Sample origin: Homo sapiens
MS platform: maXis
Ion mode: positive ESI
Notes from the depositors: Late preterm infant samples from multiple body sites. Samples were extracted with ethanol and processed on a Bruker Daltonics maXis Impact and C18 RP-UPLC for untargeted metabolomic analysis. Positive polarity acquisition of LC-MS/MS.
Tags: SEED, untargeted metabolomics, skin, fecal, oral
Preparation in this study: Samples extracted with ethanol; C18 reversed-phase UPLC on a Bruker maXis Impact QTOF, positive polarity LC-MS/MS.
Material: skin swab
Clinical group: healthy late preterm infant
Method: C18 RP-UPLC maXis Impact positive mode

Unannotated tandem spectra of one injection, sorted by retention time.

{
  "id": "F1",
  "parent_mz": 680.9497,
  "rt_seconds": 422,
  "mz_array": [365.1469,337.1140,133.0901,366.1503,247.2142,291.2399,177.1170,121.0694,677.4639,89.0628],
  "intensity_array": [100,49,24,20,17,13,12,11,10,10]
}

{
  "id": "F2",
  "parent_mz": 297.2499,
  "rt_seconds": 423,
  "mz_array": [183.1425,169.1633,95.0881,251.2429,169.1265,109.1045,184.1452,81.0731,153.1311,135.1225],
  "intensity_array": [100,24,20,18,15,12,11,11,10,9]
}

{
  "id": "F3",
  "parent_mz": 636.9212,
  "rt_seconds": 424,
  "mz_array": [337.1137,338.1161,177.1173,133.0895,633.4294,291.2395,247.2107,634.4377,319.2326,144.0806],
  "intensity_array": [100,42,17,17,15,14,13,10,10,9]
}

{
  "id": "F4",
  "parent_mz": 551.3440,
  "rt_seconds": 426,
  "mz_array": [551.3452,548.3362,548.8352,133.0897,549.3450,89.0625,177.1159,121.0669,247.2107,451.2386],
  "intensity_array": [100,10,9,9,8,4,4,4,3,3]
}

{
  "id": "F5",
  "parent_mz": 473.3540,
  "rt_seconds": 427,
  "mz_array": [473.3570,427.3316,471.3082,133.0912,207.0576,428.3240,89.0636,407.2174,381.3235,177.1203],
  "intensity_array": [100,2,2,1,1,1,1,1,1,1]
}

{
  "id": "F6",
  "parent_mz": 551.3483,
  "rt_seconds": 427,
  "mz_array": [133.0888,548.3408,549.3493,548.8373,247.2134,548.3950,121.0699,144.0819,177.1149,527.3369],
  "intensity_array": [100,75,60,47,30,30,29,28,27,21]
}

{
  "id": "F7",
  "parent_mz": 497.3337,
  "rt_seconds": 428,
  "mz_array": [497.3328,494.3265,494.8248,495.3217,133.0900,89.0633,121.0668,177.1162,85.1041,241.2244],
  "intensity_array": [100,11,10,9,6,4,3,3,3,3]
}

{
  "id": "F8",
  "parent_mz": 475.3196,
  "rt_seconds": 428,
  "mz_array": [473.3582,475.3189,472.3093,472.8128,177.1173,133.0914,89.0619,473.8141,277.1030,381.3275],
  "intensity_array": [100,47,10,7,2,2,2,1,1,1]
}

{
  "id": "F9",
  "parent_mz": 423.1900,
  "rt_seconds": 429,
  "mz_array": [423.1889,301.1501,420.2909,371.2172,353.2151,302.1536,421.2948,133.0895,419.1885,372.2211],
  "intensity_array": [100,30,22,17,8,5,4,3,2,2]
}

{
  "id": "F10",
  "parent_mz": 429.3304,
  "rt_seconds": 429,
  "mz_array": [429.3301,369.1838,251.0887,89.0647,427.3149,427.2780,371.2231,371.1849,133.0874,149.0676],
  "intensity_array": [100,3,2,2,2,2,2,2,1,1]
}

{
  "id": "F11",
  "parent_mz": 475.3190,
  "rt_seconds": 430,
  "mz_array": [473.3586,475.3196,472.3106,472.8124,133.0886,353.2092,144.0820,450.7972,189.0497,450.2986],
  "intensity_array": [100,91,21,16,5,3,2,2,2,2]
}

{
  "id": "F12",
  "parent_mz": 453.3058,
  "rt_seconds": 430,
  "mz_array": [453.3054,450.2939,450.7992,451.3006,133.0903,89.0619,251.0900,241.2296,371.2241,321.1285],
  "intensity_array": [100,31,20,8,7,6,4,3,3,3]
}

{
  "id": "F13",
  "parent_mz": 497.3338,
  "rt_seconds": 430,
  "mz_array": [497.3327,494.3201,494.8272,495.3262,133.0901,89.0643,102.0694,251.0901,177.1182,494.2676],
  "intensity_array": [100,11,10,7,6,3,2,2,2,2]
}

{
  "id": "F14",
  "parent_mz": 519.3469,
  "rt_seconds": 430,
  "mz_array": [519.3448,517.3852,516.3337,516.8409,133.0896,177.1146,89.0610,166.0954,377.2232,102.0707],
  "intensity_array": [100,51,8,8,5,2,1,1,1,1]
}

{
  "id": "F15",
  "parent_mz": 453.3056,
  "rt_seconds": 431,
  "mz_array": [453.3055,450.2945,450.7993,451.2994,133.0881,89.0631,277.1057,177.1189,428.7886,207.0562],
  "intensity_array": [100,29,19,10,7,7,6,4,4,3]
}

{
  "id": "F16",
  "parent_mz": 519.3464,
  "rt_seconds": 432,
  "mz_array": [519.3462,517.3855,516.3354,516.8405,89.0629,133.0874,166.0965,177.1165,494.8208,144.0788],
  "intensity_array": [100,59,6,5,4,3,2,2,1,1]
}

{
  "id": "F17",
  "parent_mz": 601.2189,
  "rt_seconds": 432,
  "mz_array": [601.2202,381.1051,233.0842,479.1800,382.1102,480.1835,133.0892,599.3710,234.0861,89.0626],
  "intensity_array": [100,20,18,13,5,4,2,2,2,2]
}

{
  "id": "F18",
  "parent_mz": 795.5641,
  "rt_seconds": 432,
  "mz_array": [795.5643,793.5442,133.0897],
  "intensity_array": [100,1,1]
}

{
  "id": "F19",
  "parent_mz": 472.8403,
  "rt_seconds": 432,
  "mz_array": [133.0873,89.0635,177.1172,251.0752,471.3074,450.2966,124.0851,427.3307,277.1027,463.2715],
  "intensity_array": [100,88,61,55,53,52,45,45,39,36]
}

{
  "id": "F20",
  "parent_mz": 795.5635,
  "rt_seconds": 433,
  "mz_array": [795.5627,793.5474,133.0891],
  "intensity_array": [100,1,1]
}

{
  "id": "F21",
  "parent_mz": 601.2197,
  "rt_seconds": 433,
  "mz_array": [601.2198,381.1048,233.0849,479.1795,133.0896,382.1034,365.1480,480.1851,89.0626,261.1183],
  "intensity_array": [100,27,21,12,5,4,4,4,3,3]
}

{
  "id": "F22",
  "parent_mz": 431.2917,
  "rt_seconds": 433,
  "mz_array": [429.3298,431.2907,428.2800,428.7826,251.0845,133.0885,406.2758,207.0575,89.0622,277.1012],
  "intensity_array": [100,42,28,24,6,5,4,4,4,4]
}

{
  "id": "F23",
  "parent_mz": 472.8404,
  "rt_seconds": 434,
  "mz_array": [133.0888,144.0812,89.0637,207.0593,471.3320,471.3085,277.0940,377.2235,154.0865,470.2886],
  "intensity_array": [100,41,40,37,33,29,28,28,27,26]
}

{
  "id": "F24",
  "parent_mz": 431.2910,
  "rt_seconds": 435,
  "mz_array": [429.3287,431.2909,428.2788,428.7845,251.0820,133.0883,406.2675,89.0622,429.7893,406.7668],
  "intensity_array": [100,54,44,27,9,7,7,6,6,5]
}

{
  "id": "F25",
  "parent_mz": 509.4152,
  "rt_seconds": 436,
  "mz_array": [507.3416,133.0895,89.0629,177.1164,85.1036,333.1975,283.1795,377.2224,483.8017,507.8215],
  "intensity_array": [100,52,33,17,13,8,6,5,4,4]
}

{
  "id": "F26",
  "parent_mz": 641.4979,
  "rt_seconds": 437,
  "mz_array": [133.0896,177.1149,89.0631,639.4059,183.2135,113.1354,85.1040,638.3939,221.1413,271.2710],
  "intensity_array": [100,56,41,24,12,12,11,10,9,8]
}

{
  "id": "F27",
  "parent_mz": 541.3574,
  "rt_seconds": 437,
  "mz_array": [541.3578,538.3499,133.0912,538.8511,89.0626,539.3495,177.1159,144.0800,503.3312,102.0731],
  "intensity_array": [100,12,5,4,4,3,3,1,1,1]
}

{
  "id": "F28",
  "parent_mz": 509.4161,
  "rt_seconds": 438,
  "mz_array": [133.0884,89.0626,507.3395,177.1169,85.1039,333.1950,71.0879,377.2238,296.1991,90.0673],
  "intensity_array": [100,70,70,38,17,16,13,12,10,9]
}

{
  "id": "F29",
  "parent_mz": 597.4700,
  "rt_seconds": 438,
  "mz_array": [133.0885,89.0622,177.1154,85.1047,595.3877,381.1035,233.0846,415.2647,71.0887,311.2586],
  "intensity_array": [100,46,32,20,17,16,14,8,8,8]
}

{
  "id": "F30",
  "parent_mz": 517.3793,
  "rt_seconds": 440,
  "mz_array": [517.3820,133.0880,89.0633,515.3612,144.0820,177.1149,449.1703,514.8289,296.1964,85.1051],
  "intensity_array": [100,4,2,2,2,1,1,1,1,1]
}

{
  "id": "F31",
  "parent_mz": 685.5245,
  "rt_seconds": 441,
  "mz_array": [133.0896,177.1153,89.0620,355.2912,683.4415,221.1417,134.0906,682.4180,682.4556,341.2739],
  "intensity_array": [100,57,47,19,13,12,11,10,10,9]
}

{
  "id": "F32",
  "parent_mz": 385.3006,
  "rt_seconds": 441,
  "mz_array": [385.3013,277.1025,251.0840,207.0585,362.2402,205.0906,161.0668,233.0763,89.0638,189.0438],
  "intensity_array": [100,5,4,3,3,2,2,2,2,2]
}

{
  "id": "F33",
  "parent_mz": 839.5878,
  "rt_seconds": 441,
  "mz_array": [839.5880,133.0889,177.1169,837.5667],
  "intensity_array": [100,1,1,1]
}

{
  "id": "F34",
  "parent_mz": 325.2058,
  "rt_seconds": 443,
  "mz_array": [325.2056,269.1407,215.0260,162.9954],
  "intensity_array": [100,12,4,3]
}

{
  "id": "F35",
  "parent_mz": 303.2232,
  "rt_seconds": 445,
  "mz_array": [89.0263,145.0889,71.0151,207.0211,249.0468,178.9891,136.9737],
  "intensity_array": [100,22,16,8,6,6,5]
}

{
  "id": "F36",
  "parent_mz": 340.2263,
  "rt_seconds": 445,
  "mz_array": [340.2265,163.0794,105.0368,251.0873,233.0743,277.1022,207.0597,318.2111,163.0313,183.0829],
  "intensity_array": [100,31,26,24,17,16,13,12,10,9]
}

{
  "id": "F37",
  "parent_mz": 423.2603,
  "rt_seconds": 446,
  "mz_array": [180.9936,152.9981,162.9828,199.0045,134.9872,237.0574,181.9975,154.0024,311.1320,171.0088],
  "intensity_array": [100,46,33,16,10,5,5,2,2,1]
}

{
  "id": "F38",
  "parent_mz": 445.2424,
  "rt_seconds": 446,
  "mz_array": [443.3439,445.2421,389.1782,315.1044,179.0716,259.0399,333.1137,343.1715,390.1819],
  "intensity_array": [100,14,6,4,3,3,3,1,1]
}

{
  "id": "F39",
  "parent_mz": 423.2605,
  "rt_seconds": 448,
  "mz_array": [180.9935,152.9981,162.9825,199.0046,134.9874,181.9969,237.0569,154.0015,171.0090,163.9860],
  "intensity_array": [100,51,36,16,12,4,4,2,2,2]
}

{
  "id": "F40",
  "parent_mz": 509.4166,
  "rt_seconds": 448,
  "mz_array": [133.0890,89.0629,296.1985,177.1163,507.3217,296.7015,85.1031,327.2086,183.2148,134.0903],
  "intensity_array": [100,83,70,43,19,18,14,12,11,10]
}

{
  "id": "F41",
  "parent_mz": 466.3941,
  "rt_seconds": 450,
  "mz_array": [133.0892,180.9943,89.0623,85.1037,177.1155,252.1731,153.0004,283.1783,199.0059,162.9840],
  "intensity_array": [100,78,73,28,26,24,15,15,12,11]
}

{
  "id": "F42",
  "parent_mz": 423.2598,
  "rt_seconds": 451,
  "mz_array": [180.9937,152.9980,162.9829,199.0049,134.9872,181.9960,237.0567,89.0624,133.0877,154.0016],
  "intensity_array": [100,52,33,17,10,4,4,3,3,2]
}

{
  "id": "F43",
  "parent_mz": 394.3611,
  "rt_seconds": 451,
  "mz_array": [89.0625,133.0895,195.1281,85.1037,377.3310,251.0438,207.0186,177.1165],
  "intensity_array": [100,97,87,45,26,18,17,16]
}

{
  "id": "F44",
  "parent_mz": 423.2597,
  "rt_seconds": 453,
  "mz_array": [180.9933,152.9979,162.9825,199.0046,134.9866,181.9971,237.0554,133.0885,89.0620,154.0012],
  "intensity_array": [100,48,33,15,10,4,4,2,2,2]
}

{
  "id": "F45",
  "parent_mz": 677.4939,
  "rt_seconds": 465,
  "mz_array": [677.4935,365.1422,337.1113,366.1459,338.1151,675.4728,355.2920,367.1466,675.4356,674.4645],
  "intensity_array": [100,37,18,9,5,2,1,1,1,1]
}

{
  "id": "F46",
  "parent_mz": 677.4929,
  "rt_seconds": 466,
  "mz_array": [677.4946,365.1424,337.1105,366.1477,338.1134,361.2779,675.4340,243.1010,355.2919,631.4114],
  "intensity_array": [100,39,21,8,4,1,1,1,1,1]
}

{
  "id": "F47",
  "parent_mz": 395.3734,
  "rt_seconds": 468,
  "mz_array": [145.1025,395.3760,147.1209,159.1189,213.1666,109.1050,133.1049,135.1150,173.1371],
  "intensity_array": [100,91,91,76,55,46,45,32,28]
}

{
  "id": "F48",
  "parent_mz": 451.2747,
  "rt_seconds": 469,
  "mz_array": [451.2760,395.2100,233.1566,449.2881,449.3362,229.1629,135.1164,163.1135,133.0891,448.2773],
  "intensity_array": [100,9,9,6,5,5,5,5,4,4]
}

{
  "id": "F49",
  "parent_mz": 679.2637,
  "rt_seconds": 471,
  "mz_array": [677.4938,365.1423,337.1118,366.1460,338.1168,367.1490,676.4635],
  "intensity_array": [100,98,55,25,9,3,1]
}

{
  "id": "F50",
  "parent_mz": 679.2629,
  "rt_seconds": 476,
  "mz_array": [365.1419,337.1110,677.4916,366.1464,338.1130,367.1492,676.4161,243.0986],
  "intensity_array": [100,55,40,23,9,4,1,1]
}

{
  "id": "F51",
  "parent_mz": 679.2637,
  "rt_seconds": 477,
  "mz_array": [365.1430,677.4920,337.1103,366.1458,338.1152,367.1490,339.1137,243.1095,133.0896,676.4210],
  "intensity_array": [100,64,56,25,13,2,2,1,1,1]
}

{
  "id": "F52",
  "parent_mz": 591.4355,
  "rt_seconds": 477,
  "mz_array": [411.3705,589.4392,412.3733,413.3742,591.4380,337.1141,429.3844,411.2808,430.3871,157.1038],
  "intensity_array": [100,71,28,4,4,3,3,2,2,1]
}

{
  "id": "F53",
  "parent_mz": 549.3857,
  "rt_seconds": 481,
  "mz_array": [549.3851,546.4136,337.1094,547.3683,547.4116,338.1194],
  "intensity_array": [100,30,21,12,10,4]
}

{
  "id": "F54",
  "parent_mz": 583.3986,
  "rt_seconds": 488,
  "mz_array": [583.4016,267.1625,483.3814,117.0934,581.3826,581.3360,558.0246,227.1337,580.3624,189.1142],
  "intensity_array": [100,7,6,4,4,3,3,3,3,3]
}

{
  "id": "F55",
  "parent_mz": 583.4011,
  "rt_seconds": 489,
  "mz_array": [583.4017,267.1657,153.0911,483.3715,581.3113,580.3680,337.1087],
  "intensity_array": [100,5,4,4,3,3,3]
}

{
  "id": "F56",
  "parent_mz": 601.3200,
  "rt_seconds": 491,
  "mz_array": [601.3200,315.1012,545.2566,527.2479,259.0387,471.1842,179.0695,499.2494,528.2487,546.2603],
  "intensity_array": [100,32,15,12,10,10,9,8,4,4]
}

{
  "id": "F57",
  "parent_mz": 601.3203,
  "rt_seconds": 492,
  "mz_array": [601.3207,315.1010,527.2460,545.2567,259.0383,179.0710,499.2509,471.1820,316.1054,443.1875],
  "intensity_array": [100,42,16,15,15,12,12,11,5,4]
}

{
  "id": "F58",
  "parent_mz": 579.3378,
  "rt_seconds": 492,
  "mz_array": [262.9995,180.9925,235.0036,244.9893,319.0627,199.0038,152.9972,237.0557,264.0036,162.9817],
  "intensity_array": [100,47,37,16,15,11,9,8,8,7]
}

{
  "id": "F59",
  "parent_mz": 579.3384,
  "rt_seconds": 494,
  "mz_array": [262.9986,180.9922,235.0033,244.9878,319.0615,264.0021,199.0030,237.0567,162.9818,449.1998],
  "intensity_array": [100,42,34,19,13,10,8,8,8,7]
}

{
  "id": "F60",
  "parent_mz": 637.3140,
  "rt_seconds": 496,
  "mz_array": [581.2518,637.3145,393.0928,582.2545,525.1888,337.0287,526.1953,147.1195,583.2572,394.0946],
  "intensity_array": [100,38,31,29,28,23,7,7,7,6]
}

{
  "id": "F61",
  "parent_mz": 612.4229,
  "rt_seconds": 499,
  "mz_array": [612.4204,315.1038,269.1375,317.1775,609.3405,610.4047,180.9909],
  "intensity_array": [100,5,4,4,4,4,3]
}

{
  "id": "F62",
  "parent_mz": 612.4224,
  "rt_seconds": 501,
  "mz_array": [612.4205,337.1090,609.4300,609.3377,283.2704,315.0965,179.0732,269.1374],
  "intensity_array": [100,5,5,3,3,2,2,2]
}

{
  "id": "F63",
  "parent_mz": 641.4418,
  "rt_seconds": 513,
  "mz_array": [641.4401,325.2028,337.1071,639.4009,326.2066],
  "intensity_array": [100,8,6,4,2]
}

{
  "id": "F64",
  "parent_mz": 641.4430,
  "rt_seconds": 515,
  "mz_array": [641.4419,325.2037,337.1097,305.1680,326.2055,638.4272,639.4406,117.0918],
  "intensity_array": [100,9,7,2,2,2,2,2]
}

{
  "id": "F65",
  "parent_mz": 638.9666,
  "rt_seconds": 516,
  "mz_array": [337.1083,325.1988,637.4138,505.3423,563.3836,635.4137,447.3041],
  "intensity_array": [100,98,49,45,33,33,32]
}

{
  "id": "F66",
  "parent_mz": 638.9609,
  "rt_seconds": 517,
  "mz_array": [325.2026,337.1092,637.4301,635.4016],
  "intensity_array": [100,45,18,16]
}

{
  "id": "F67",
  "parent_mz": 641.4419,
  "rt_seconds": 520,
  "mz_array": [641.4412,325.2039,337.1072,639.3976,639.4498,326.2018,305.1643],
  "intensity_array": [100,24,11,6,5,5,5]
}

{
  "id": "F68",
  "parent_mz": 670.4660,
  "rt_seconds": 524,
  "mz_array": [670.4626,667.4094,668.4062,365.1398,667.5043,668.5345,337.1152,505.3383],
  "intensity_array": [100,7,7,6,6,4,4,4]
}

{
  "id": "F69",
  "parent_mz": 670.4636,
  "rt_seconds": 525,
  "mz_array": [670.4616,667.4088,667.5142,668.4130,365.1478,325.2000,668.5266,389.2607],
  "intensity_array": [100,5,4,3,3,2,2,2]
}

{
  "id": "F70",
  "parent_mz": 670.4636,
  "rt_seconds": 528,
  "mz_array": [670.4622,668.4190,365.1415,667.5166,563.3834,667.4291,407.2084,447.3021,337.1084,389.2555],
  "intensity_array": [100,2,2,2,2,2,2,2,1,1]
}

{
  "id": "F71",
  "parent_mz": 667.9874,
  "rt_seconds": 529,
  "mz_array": [325.2050,621.4258,664.4780,665.4938,447.2976,183.1043,365.1463],
  "intensity_array": [100,79,76,70,69,59,58]
}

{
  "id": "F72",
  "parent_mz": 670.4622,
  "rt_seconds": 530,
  "mz_array": [670.4617,407.2136,667.4065,117.0926,325.2032,365.1410,505.3401,408.2137,667.0889,337.1123],
  "intensity_array": [100,4,4,4,3,2,2,2,2,2]
}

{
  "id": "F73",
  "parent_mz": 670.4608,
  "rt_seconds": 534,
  "mz_array": [670.4616,667.4079,325.2000,407.2149,337.1106,668.4072,459.3321,365.1427,169.0120,667.4724],
  "intensity_array": [100,10,6,5,4,4,4,4,3,3]
}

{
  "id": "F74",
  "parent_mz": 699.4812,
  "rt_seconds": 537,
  "mz_array": [699.4828,117.0911,337.1080,563.3783,233.1765,447.3011,696.4670,175.1346,459.3267,349.1889],
  "intensity_array": [100,4,4,3,2,2,2,2,2,2]
}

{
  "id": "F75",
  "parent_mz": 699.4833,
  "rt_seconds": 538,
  "mz_array": [699.4839,337.1063,117.0926,233.1747,505.3405,447.3017,175.1362,563.3727,384.3322,697.4659],
  "intensity_array": [100,3,2,2,2,1,1,1,1,1]
}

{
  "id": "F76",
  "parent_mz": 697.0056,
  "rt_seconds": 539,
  "mz_array": [117.0924,233.1746,695.4757,447.2954,337.1033,115.0752,693.4692,389.2509,621.4124,563.3802],
  "intensity_array": [100,83,79,78,75,75,66,66,63,60]
}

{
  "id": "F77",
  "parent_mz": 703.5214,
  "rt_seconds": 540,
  "mz_array": [699.9852,700.4846,365.1397,700.9846,701.5031,699.4832,366.1447,175.1381,117.0927,349.1887],
  "intensity_array": [100,65,29,22,8,6,5,3,3,2]
}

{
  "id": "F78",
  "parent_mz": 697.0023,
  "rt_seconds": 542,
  "mz_array": [384.3294,665.6052,401.3540,505.3385,337.1057,157.1040,563.3755,355.3079,694.4652,693.4767],
  "intensity_array": [100,49,40,30,23,20,20,20,20,19]
}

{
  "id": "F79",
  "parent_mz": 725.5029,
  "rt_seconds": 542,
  "mz_array": [725.5009,723.6060,723.5176,679.4697,621.4223,723.3863,505.3306,447.3004,313.2029],
  "intensity_array": [100,69,8,7,7,7,5,5,5]
}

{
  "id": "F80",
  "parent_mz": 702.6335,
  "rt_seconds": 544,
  "mz_array": [699.4814,384.3299,699.9830,401.3570,665.6024,700.4831,385.3338,365.1412,402.3624,698.9758],
  "intensity_array": [100,87,76,50,30,29,25,20,16,16]
}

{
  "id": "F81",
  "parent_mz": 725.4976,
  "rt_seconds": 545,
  "mz_array": [725.5000,723.6069,409.2716,723.3921,679.4553,261.1352,723.4952,313.2002,563.3812,525.8557],
  "intensity_array": [100,48,14,7,7,6,6,6,6,6]
}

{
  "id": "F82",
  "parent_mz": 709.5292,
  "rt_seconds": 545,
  "mz_array": [365.1389,366.1446,117.0910,108.0882,157.1243,707.5007,175.1348,337.1071,186.1262,679.4648],
  "intensity_array": [100,24,13,11,7,7,5,5,4,4]
}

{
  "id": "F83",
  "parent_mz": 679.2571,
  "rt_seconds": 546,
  "mz_array": [365.1401,337.1074,381.3880,366.1428,645.6321,338.1107,382.3896,646.6361,364.3634,677.4540],
  "intensity_array": [100,50,23,20,19,11,5,5,4,4]
}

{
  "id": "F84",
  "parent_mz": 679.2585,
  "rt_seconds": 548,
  "mz_array": [365.1396,337.1080,366.1437,381.3890,645.6333,338.1124,677.4493,367.1431,364.3600,646.6331],
  "intensity_array": [100,45,23,11,11,11,4,4,3,3]
}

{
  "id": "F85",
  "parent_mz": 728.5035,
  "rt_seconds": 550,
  "mz_array": [728.5037,725.8387,725.5034,726.1714,726.5029,726.8433,447.2790,679.4671,505.3311,175.1341],
  "intensity_array": [100,23,22,17,10,2,2,2,1,1]
}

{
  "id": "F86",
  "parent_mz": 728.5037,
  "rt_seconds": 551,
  "mz_array": [728.5033,725.8344,725.5006,726.1713,726.5066,726.8409,175.1326,389.2521,447.3002,505.3358],
  "intensity_array": [100,21,19,15,5,3,2,2,2,2]
}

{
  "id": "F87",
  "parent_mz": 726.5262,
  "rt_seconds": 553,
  "mz_array": [337.1050,447.2967,563.3889,389.2529,505.3373,175.1343,679.4658,338.1046,117.0913,724.4682],
  "intensity_array": [100,40,40,35,34,32,32,28,25,24]
}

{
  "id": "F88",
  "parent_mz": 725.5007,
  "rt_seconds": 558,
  "mz_array": [725.5003,723.4027,447.2986,233.1748,117.0946,525.3595,115.0757,409.2669,467.8158,505.3355],
  "intensity_array": [100,16,10,9,6,6,6,6,6,5]
}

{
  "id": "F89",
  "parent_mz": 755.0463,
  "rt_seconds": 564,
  "mz_array": [117.0920,447.2969,563.3803,389.2543,505.3417,337.1063,679.4667,621.4320,157.1045,291.2194],
  "intensity_array": [100,92,87,69,61,58,51,48,43,35]
}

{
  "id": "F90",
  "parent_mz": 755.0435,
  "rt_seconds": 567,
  "mz_array": [505.3430,215.1467,563.3892,621.4236,447.2968,186.1272,291.2211,117.0926,157.1260],
  "intensity_array": [100,77,70,69,64,62,60,56,53]
}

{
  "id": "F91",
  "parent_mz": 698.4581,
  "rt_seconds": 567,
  "mz_array": [698.4552,384.3269,675.4536,337.1019,675.9579,401.3487,87.0436],
  "intensity_array": [100,12,7,6,5,5,5]
}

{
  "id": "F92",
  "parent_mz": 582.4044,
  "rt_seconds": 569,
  "mz_array": [582.4081,580.3576,579.3556,558.0197],
  "intensity_array": [100,10,10,4]
}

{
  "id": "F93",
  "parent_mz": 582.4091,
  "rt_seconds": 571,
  "mz_array": [582.4075,579.3547,558.0190,580.3586],
  "intensity_array": [100,19,10,9]
}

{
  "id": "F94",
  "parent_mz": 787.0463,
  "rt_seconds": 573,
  "mz_array": [787.0458,785.5382,621.4261,447.3016,563.3745,115.0777,117.0907,175.1396,157.1240,186.1255],
  "intensity_array": [100,5,3,3,2,2,2,2,1,1]
}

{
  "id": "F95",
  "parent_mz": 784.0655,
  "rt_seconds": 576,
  "mz_array": [447.2961,186.1235,505.3330,725.5078,621.4224,337.1068,725.8217,389.2530,563.3762,117.0917],
  "intensity_array": [100,83,77,70,66,63,63,62,55,47]
}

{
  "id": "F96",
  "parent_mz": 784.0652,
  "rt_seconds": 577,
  "mz_array": [725.8369,621.4213,563.3790,679.4652,175.1344,186.1261,447.2962,726.1667,389.2588,505.3278],
  "intensity_array": [100,53,53,52,50,47,46,43,42,40]
}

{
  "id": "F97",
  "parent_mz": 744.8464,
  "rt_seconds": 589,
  "mz_array": [744.8481,447.2951,467.3198,117.0896,496.8221,337.1119,175.1364,525.3651,564.3820,389.2538],
  "intensity_array": [100,4,4,4,4,3,3,3,3,3]
}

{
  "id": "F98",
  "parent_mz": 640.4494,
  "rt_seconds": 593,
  "mz_array": [640.4496,325.1998],
  "intensity_array": [100,3]
}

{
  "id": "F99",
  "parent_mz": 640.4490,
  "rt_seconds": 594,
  "mz_array": [640.4467,325.1993,337.1047,338.1062],
  "intensity_array": [100,9,4,4]
}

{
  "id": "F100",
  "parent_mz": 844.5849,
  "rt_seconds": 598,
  "mz_array": [844.5846,337.1064,505.3416,563.3693,737.5054,186.1255,389.2468,157.1259,175.1304,233.1782],
  "intensity_array": [100,3,3,2,2,2,2,2,2,2]
}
